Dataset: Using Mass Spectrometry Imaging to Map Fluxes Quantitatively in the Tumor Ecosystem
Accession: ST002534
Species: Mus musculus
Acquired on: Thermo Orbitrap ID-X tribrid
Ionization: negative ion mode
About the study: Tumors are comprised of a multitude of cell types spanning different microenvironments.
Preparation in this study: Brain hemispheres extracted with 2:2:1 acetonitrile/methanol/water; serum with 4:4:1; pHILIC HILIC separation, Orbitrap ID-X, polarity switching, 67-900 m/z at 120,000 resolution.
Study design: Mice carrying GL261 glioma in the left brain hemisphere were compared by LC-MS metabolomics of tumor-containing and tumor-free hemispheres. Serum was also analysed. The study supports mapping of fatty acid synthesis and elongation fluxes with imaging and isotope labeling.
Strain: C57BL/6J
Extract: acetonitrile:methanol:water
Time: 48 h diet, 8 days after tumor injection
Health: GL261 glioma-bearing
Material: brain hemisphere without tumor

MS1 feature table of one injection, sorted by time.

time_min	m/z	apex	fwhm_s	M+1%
7.21	414.849	6.7e3	11	-
7.21	524.003	5.8e3	11	-
7.21	429.035	4.9e3	9	-
7.21	427.023	4.7e3	9	-
7.21	198.918	4.2e3	20	-
7.21	118.952	4.0e3	22	-
7.21	294.928	3.3e3	13	-
7.21	430.033	3.2e3	11	-
7.21	130.999	3.1e3	9	-
7.21	429.030	2.9e3	13	-
7.21	96.974	2.3e3	17	-
7.21	93.019	2.1e3	11	-
7.24	430.038	4.7e3	15	-
7.24	529.020	2.5e3	9	-
7.24	142.016	1.8e3	18	-
7.28	116.007	1.8e4	7	-
7.28	173.495	9.5e3	31	-
7.28	161.045	8.0e3	7	-
7.28	322.046	5.4e3	11	-
7.28	322.044	3.6e3	11	-
7.28	78.964	2.4e3	13	-
7.28	96.973	1.9e3	18	-
7.28	420.023	1.8e3	9	-
7.31	174.947	1.5e4	11	-
7.31	334.881	1.5e4	13	-
7.31	185.076	1.4e4	9	-
7.31	333.060	1.4e4	9	23
7.31	229.012	9.6e3	11	15
7.31	80.963	9.1e3	13	-
7.31	336.070	7.6e3	11	-
7.31	116.929	7.5e3	9	-
7.31	78.957	7.2e3	15	-
7.31	197.895	6.6e3	20	-
7.31	96.977	5.5e3	22	-
7.31	234.029	5.2e3	13	-
7.31	326.990	4.4e3	9	-
7.31	272.934	3.4e3	28	-
7.31	230.992	3.0e3	9	-
7.31	332.007	2.9e3	7	-
7.31	279.036	2.5e3	15	-
7.31	178.884	2.1e3	22	-
7.31	231.995	2.1e3	13	-
7.31	72.993	2.1e3	13	-
7.31	198.893	2.0e3	18	-
7.31	133.020	1.8e3	13	-
7.31	394.846	1.8e3	7	-
7.31	377.924	1.7e3	22	-
7.34	236.903	3.6e4	11	-
7.34	156.946	1.9e4	15	-
7.34	277.028	6.3e3	11	-
7.34	96.960	6.0e3	17	-
7.34	72.017	5.5e3	5	-
7.34	275.023	5.5e3	9	-
7.34	314.906	5.2e3	20	-
7.34	412.885	4.6e3	24	-
7.34	182.066	3.9e3	7	-
7.34	119.017	3.5e3	11	-
7.34	278.032	3.1e3	11	-
7.34	296.870	3.1e3	9	-
7.34	232.022	2.2e3	11	-
7.34	255.914	2.1e3	13	-
7.34	455.927	1.9e3	11	-
7.34	133.022	1.8e3	9	-
7.37	117.010	3.7e4	11	-
7.37	161.046	2.9e4	9	5
7.37	174.957	2.8e4	11	-
7.37	185.076	2.6e4	9	-
7.37	135.030	2.0e4	9	-
7.37	163.025	1.9e4	9	8
7.37	87.009	1.3e4	7	-
7.37	71.014	1.1e4	11	-
7.37	75.009	7.2e3	21	-
7.37	125.025	6.3e3	13	-
7.37	314.880	6.2e3	24	-
7.37	285.020	5.1e3	9	-
7.37	124.007	4.7e3	21	-
7.37	300.980	4.1e3	11	-
7.37	223.046	3.5e3	11	-
7.37	99.009	3.2e3	13	-
7.37	121.041	3.2e3	11	-
7.37	133.009	3.1e3	9	-
7.37	91.021	2.9e3	18	-
7.37	357.949	2.9e3	11	-
7.37	97.030	2.8e3	9	-
7.37	316.955	2.7e3	9	-
7.37	263.037	2.6e3	13	-
7.37	73.021	2.3e3	17	-
7.37	167.066	2.1e3	11	-
7.40	321.064	3.1e4	9	-
7.40	322.067	2.0e4	11	36
7.40	359.121	1.2e4	9	-
7.40	225.062	8.5e3	13	-
7.40	239.078	7.6e3	11	-
7.40	283.054	7.5e3	11	-
7.40	259.023	7.4e3	13	-
7.40	320.068	7.1e3	7	-
7.40	262.033	6.7e3	9	-
7.40	367.107	6.4e3	9	-
7.40	265.043	5.9e3	9	-
7.40	276.026	5.7e3	9	-
